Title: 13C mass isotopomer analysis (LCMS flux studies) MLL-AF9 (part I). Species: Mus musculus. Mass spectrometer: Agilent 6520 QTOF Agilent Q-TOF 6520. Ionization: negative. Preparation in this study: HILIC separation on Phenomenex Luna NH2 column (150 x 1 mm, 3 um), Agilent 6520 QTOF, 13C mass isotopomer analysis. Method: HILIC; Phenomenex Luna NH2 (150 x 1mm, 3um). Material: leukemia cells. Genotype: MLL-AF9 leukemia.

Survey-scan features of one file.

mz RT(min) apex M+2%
660.543 5.91 1.9e3 -
596.471 5.91 1.9e3 -
800.524 5.91 1.6e3 -
778.546 5.91 1.3e3 -
845.564 5.93 3.1e3 -
691.512 5.93 1.4e3 -
172.097 5.94 2.4e3 -
713.497 5.94 1.7e3 -
208.065 5.96 4.7e3 -
762.545 5.96 2.6e3 -
744.521 5.96 1.6e3 -
872.551 5.96 1.3e3 -
770.521 5.98 4.2e3 -
558.465 5.99 3.8e3 39
445.130 5.99 1.9e3 -
866.581 5.99 1.5e3 -
443.233 5.99 1.5e3 -
707.529 5.99 1.2e3 -
702.545 6.01 2.5e3 -
717.520 6.03 3.8e3 -
733.549 6.03 1.6e3 -
744.532 6.03 1.6e3 -
824.479 6.04 4.1e3 -
847.541 6.06 1.4e3 -
703.534 6.08 1.6e3 -
390.826 6.08 1.6e3 -
841.571 6.09 2.9e3 -
771.524 6.09 1.4e3 -
848.603 6.09 1.2e3 -
846.624 6.13 2.1e3 -
825.487 6.13 1.9e3 -
466.171 6.14 2.4e3 -
826.489 6.16 2.8e3 -
515.278 6.16 1.4e3 -
821.530 6.18 2.3e3 -
389.309 6.21 1.3e3 -
445.130 6.23 2.0e3 -
329.092 6.23 1.3e3 -
703.543 6.23 1.2e3 -
712.491 6.24 3.0e3 -
517.149 6.24 1.5e3 -
695.180 6.24 1.4e3 -
135.034 6.26 2.3e3 -
660.554 6.28 1.6e3 -
242.175 6.29 3.3e3 -
666.611 6.31 1.4e3 -
128.034 6.33 2.0e3 -
289.060 6.36 1.6e3 -
321.077 6.41 2.4e3 -
193.064 6.43 1.9e3 -
871.561 6.43 1.5e3 -
826.510 6.44 2.4e3 -
702.554 6.44 1.5e3 -
158.083 6.44 1.3e3 -
323.073 6.44 1.3e3 -
135.031 6.51 4.0e3 -
327.032 6.51 1.9e3 -
866.587 6.51 1.8e3 -
422.792 6.51 1.3e3 -
303.049 6.53 5.0e3 40
359.116 6.53 3.2e3 -
269.078 6.53 2.0e3 -
271.150 6.54 1.2e3 -
599.231 6.56 5.2e3 -
146.080 6.56 1.8e3 -
388.826 6.56 1.8e3 -
391.287 6.58 2.0e3 -
389.305 6.58 1.9e3 -
851.508 6.58 1.8e3 -
828.545 6.59 1.3e3 -
131.053 6.61 1.8e3 -
467.166 6.63 1.3e3 -
392.826 6.63 1.2e3 -
827.535 6.64 1.4e3 -
743.535 6.66 3.9e3 -
467.172 6.66 1.3e3 -
600.233 6.68 2.8e3 -
687.602 6.68 1.5e3 -
692.653 6.68 1.3e3 -
852.500 6.69 2.8e3 -
588.477 6.69 1.5e3 -
801.557 6.69 1.5e3 -
172.097 6.71 5.1e3 -
466.169 6.71 3.0e3 -
407.157 6.71 2.4e3 -
286.101 6.71 1.5e3 -
763.565 6.71 1.5e3 -
843.566 6.73 5.2e3 -
176.041 6.73 2.0e3 -
158.081 6.74 1.3e3 -
479.173 6.76 2.6e3 -
744.546 6.76 1.4e3 -
199.169 6.76 1.3e3 -
211.078 6.76 1.3e3 -
850.497 6.79 3.3e3 -
235.180 6.79 2.6e3 -
406.157 6.81 5.6e3 -
525.143 6.81 1.7e3 -
265.123 6.81 1.4e3 -
601.231 6.81 1.3e3 -
480.175 6.81 1.2e3 -
669.611 6.83 2.2e3 -
803.554 6.83 1.5e3 -
796.537 6.84 4.2e3 -
121.029 6.84 3.0e3 -
197.079 6.84 1.5e3 -
843.587 6.86 4.8e3 -
740.542 6.86 4.5e3 -
207.068 6.86 4.4e3 -
321.074 6.86 2.5e3 -
345.099 6.86 2.3e3 -
826.543 6.86 2.0e3 -
851.503 6.86 1.9e3 -
271.098 6.88 4.3e3 -
853.503 6.88 1.4e3 -
803.541 6.89 1.9e3 -
763.541 6.89 1.4e3 -
390.827 6.91 1.4e3 -
289.058 6.93 2.0e3 -
579.082 6.93 1.3e3 -
802.538 6.94 3.6e3 -
177.025 6.96 2.3e3 -
847.643 6.96 1.5e3 -
193.053 6.96 1.2e3 -
243.085 6.98 1.5e3 -
128.035 6.98 1.3e3 -
670.610 6.99 2.4e3 -
326.035 6.99 1.2e3 -
826.554 7.01 1.8e3 -
395.092 7.01 1.8e3 -
424.790 7.01 1.6e3 -
293.075 7.01 1.4e3 -
822.563 7.03 2.1e3 -
221.092 7.03 1.4e3 -
129.091 7.04 1.6e3 -
845.576 7.06 1.7e3 -
293.158 7.06 1.4e3 -
741.540 7.08 1.3e3 -
597.530 7.08 1.3e3 -
241.118 7.13 4.9e3 -
466.160 7.13 2.0e3 -
294.069 7.16 5.6e3 -
243.083 7.18 1.8e3 -
741.550 7.18 1.4e3 -
293.077 7.21 1.6e3 -
848.633 7.21 1.4e3 -
677.521 7.23 1.9e3 -
826.571 7.23 1.8e3 -
911.564 7.24 4.8e3 -
748.531 7.24 1.3e3 -
939.527 7.24 1.2e3 -
910.555 7.28 4.4e3 -
855.554 7.28 3.6e3 28
763.524 7.28 1.9e3 -
848.652 7.28 1.8e3 -
183.962 7.29 2.5e3 -
369.242 7.29 2.2e3 -
560.477 7.31 2.3e3 -
517.148 7.31 1.4e3 -
679.529 7.33 1.5e3 -
221.093 7.33 1.2e3 -
844.587 7.34 2.6e3 -
130.992 7.34 1.2e3 -
382.113 7.38 3.0e3 -
383.107 7.38 1.6e3 -
653.116 7.38 1.4e3 -
501.083 7.39 4.4e3 -
685.606 7.39 3.5e3 -
756.154 7.39 1.6e3 -
662.535 7.39 1.5e3 -
271.151 7.39 1.3e3 -
734.543 7.39 1.3e3 -
79.957 7.41 4.2e3 -
631.139 7.41 3.1e3 -
273.000 7.41 2.7e3 -
1006.584 7.41 2.2e3 36
771.061 7.41 1.8e3 -
884.569 7.41 1.3e3 -
610.486 7.41 1.3e3 -
256.234 7.41 1.2e3 -
749.080 7.43 3.1e3 42
369.238 7.43 2.6e3 -
847.648 7.43 2.2e3 -
417.998 7.43 1.7e3 -
506.124 7.43 1.6e3 -
558.464 7.43 1.5e3 -
869.578 7.43 1.3e3 -
521.032 7.44 5.1e3 26
874.095 7.44 2.0e3 -
443.233 7.44 1.8e3 -
250.027 7.44 1.8e3 -
543.013 7.44 1.7e3 -
913.567 7.44 1.2e3 -
807.509 7.46 3.3e3 -
374.036 7.46 1.7e3 -
646.045 7.46 1.6e3 -
537.006 7.46 1.5e3 -
847.542 7.46 1.5e3 -
620.456 7.46 1.5e3 -
624.066 7.48 3.6e3 -
